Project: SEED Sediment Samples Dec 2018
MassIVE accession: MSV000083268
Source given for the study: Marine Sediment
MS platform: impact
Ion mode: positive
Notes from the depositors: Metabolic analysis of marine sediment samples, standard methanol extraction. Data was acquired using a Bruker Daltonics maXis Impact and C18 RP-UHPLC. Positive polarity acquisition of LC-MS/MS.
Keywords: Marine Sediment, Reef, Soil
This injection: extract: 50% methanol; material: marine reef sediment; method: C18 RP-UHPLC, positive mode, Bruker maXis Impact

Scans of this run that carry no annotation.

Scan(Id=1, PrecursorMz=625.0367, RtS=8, m_z=[477.991, 540.006, 558.016, 622.029, 623.032], relInt=[5, 11, 3, 100, 18])

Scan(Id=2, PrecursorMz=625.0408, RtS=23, m_z=[477.990, 540.006, 558.016, 622.029, 623.032], relInt=[4, 11, 4, 100, 18])

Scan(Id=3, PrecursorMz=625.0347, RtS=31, m_z=[477.990, 540.007, 558.016, 622.029, 623.032], relInt=[4, 13, 3, 100, 18])

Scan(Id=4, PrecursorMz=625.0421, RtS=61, m_z=[477.990, 540.006, 558.018, 622.029, 623.032], relInt=[4, 11, 4, 100, 18])

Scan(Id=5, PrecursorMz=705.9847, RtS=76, m_z=[582.013, 602.033, 644.009, 645.017, 646.012, 705.976], relInt=[7, 8, 100, 13, 5, 25])

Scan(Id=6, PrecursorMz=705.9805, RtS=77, m_z=[602.020, 603.021, 644.011, 645.012, 646.011, 705.984], relInt=[13, 5, 100, 13, 7, 17])

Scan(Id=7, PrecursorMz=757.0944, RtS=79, m_z=[136.073, 602.033, 644.011, 645.012, 646.007], relInt=[14, 3, 100, 14, 4])

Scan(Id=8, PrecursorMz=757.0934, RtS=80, m_z=[136.073, 140.069, 644.008, 645.010, 646.000], relInt=[17, 5, 100, 14, 4])

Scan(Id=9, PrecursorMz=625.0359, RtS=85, m_z=[477.990, 540.007, 558.016, 622.029, 623.032], relInt=[4, 11, 3, 100, 18])

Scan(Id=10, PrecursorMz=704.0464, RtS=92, m_z=[84.959, 602.026, 622.023, 644.009, 645.010, 646.014], relInt=[6, 10, 5, 100, 8, 7])

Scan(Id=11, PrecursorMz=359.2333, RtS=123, m_z=[100.111, 211.108, 237.144, 246.150, 249.160, 265.125, 266.131, 283.136, 301.144, 311.127, 329.141], relInt=[10, 6, 23, 100, 12, 29, 6, 27, 30, 21, 14])

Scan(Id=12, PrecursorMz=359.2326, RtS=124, m_z=[100.113, 202.107, 209.164, 211.113, 237.142, 246.149, 249.152, 250.167, 265.124, 283.132, 293.120, 301.143, 302.147, 311.127, 329.137], relInt=[11, 8, 13, 14, 10, 100, 11, 5, 46, 41, 6, 44, 7, 15, 11])

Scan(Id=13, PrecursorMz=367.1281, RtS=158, m_z=[145.017, 163.027, 181.039, 189.044, 206.930, 207.055, 215.058, 225.062, 233.071, 234.071, 251.080, 252.084, 277.095, 278.100, 281.044, 299.057, 321.122, 322.127], relInt=[15, 17, 6, 27, 5, 19, 10, 5, 65, 6, 34, 5, 63, 10, 5, 7, 100, 6])

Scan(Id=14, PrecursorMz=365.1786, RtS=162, m_z=[140.068, 347.168, 348.176, 365.178], relInt=[5, 100, 17, 55])

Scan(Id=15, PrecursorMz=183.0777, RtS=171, m_z=[82.981, 95.026, 98.976, 100.992, 104.031, 113.034, 119.001, 124.992, 126.045, 139.052, 140.962, 143.002, 145.018, 148.057, 161.066, 163.028, 176.979, 181.038], relInt=[4, 7, 11, 90, 4, 5, 24, 9, 19, 30, 4, 13, 100, 8, 23, 60, 6, 11])

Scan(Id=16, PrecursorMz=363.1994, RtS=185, m_z=[361.183, 363.198], relInt=[100, 87])

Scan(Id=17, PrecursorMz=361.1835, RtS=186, m_z=[341.237, 361.184], relInt=[2, 100])

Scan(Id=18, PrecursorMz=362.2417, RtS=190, m_z=[362.242], relInt=[100])

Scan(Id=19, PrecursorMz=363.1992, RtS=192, m_z=[362.242, 363.199], relInt=[14, 100])

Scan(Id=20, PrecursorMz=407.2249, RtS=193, m_z=[405.209, 407.225], relInt=[66, 100])

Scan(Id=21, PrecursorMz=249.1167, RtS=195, m_z=[100.992, 119.003, 126.043, 139.051, 145.017, 152.059, 161.065, 163.028, 174.072, 181.038, 183.078, 189.043, 190.048, 205.090, 207.054, 227.104, 233.070, 249.117], relInt=[39, 13, 12, 32, 95, 12, 61, 76, 11, 17, 23, 100, 8, 30, 61, 41, 93, 35])

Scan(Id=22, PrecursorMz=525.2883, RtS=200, m_z=[271.130, 525.289], relInt=[1, 100])

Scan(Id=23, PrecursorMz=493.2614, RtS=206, m_z=[133.085, 493.262], relInt=[1, 100])

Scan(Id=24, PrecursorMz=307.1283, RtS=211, m_z=[89.061, 131.069, 133.086, 144.074, 177.114, 217.060], relInt=[99, 49, 100, 48, 81, 78])

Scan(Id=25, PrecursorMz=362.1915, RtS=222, m_z=[89.060, 111.040, 119.002, 133.087, 134.090, 177.111, 178.114, 207.050, 221.135, 233.072, 251.081, 278.101, 293.135, 321.120, 337.671, 359.684, 360.183, 362.191], relInt=[27, 8, 7, 25, 6, 6, 5, 7, 5, 10, 12, 7, 6, 12, 8, 10, 8, 100])

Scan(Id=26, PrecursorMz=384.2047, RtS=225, m_z=[89.060, 133.087, 145.017, 163.027, 174.073, 177.113, 189.043, 207.053, 218.099, 221.137, 233.070, 240.112, 251.083, 277.098, 359.686, 381.697, 382.198, 384.204], relInt=[18, 13, 2, 2, 2, 7, 3, 2, 2, 2, 5, 1, 1, 3, 2, 9, 4, 100])

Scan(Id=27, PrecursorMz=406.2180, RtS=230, m_z=[89.061, 131.071, 133.087, 145.018, 177.113, 189.047, 196.084, 218.100, 221.138, 233.071, 277.093, 303.153, 321.122, 393.215, 403.211, 403.710, 404.212, 406.216], relInt=[21, 2, 15, 2, 8, 2, 2, 2, 3, 3, 2, 1, 2, 2, 4, 7, 3, 100])

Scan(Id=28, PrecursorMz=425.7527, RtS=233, m_z=[71.050, 73.030, 87.045, 89.060, 102.068, 124.081, 133.087, 134.089, 144.076, 159.105, 161.062, 166.089, 177.113, 196.082, 233.068, 240.109, 277.096, 403.212], relInt=[7, 17, 12, 98, 17, 12, 100, 21, 10, 6, 9, 7, 46, 9, 7, 9, 9, 12])

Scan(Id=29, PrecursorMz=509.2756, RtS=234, m_z=[89.061, 133.085, 177.112, 261.132, 305.159, 317.156, 349.183, 393.209, 405.214, 437.234, 449.236, 450.243, 481.262, 493.264, 506.265, 506.767, 507.268, 509.275], relInt=[5, 6, 3, 2, 3, 2, 4, 5, 2, 6, 3, 3, 6, 5, 17, 12, 5, 100])

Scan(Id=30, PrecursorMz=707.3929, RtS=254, m_z=[89.060, 133.086, 144.076, 177.112, 349.185, 393.210, 437.234, 481.262, 525.289, 569.315, 613.339, 625.338, 657.366, 701.390, 704.383, 704.887, 705.387, 707.393], relInt=[4, 6, 1, 3, 1, 2, 2, 2, 3, 3, 3, 2, 2, 1, 5, 4, 2, 100])
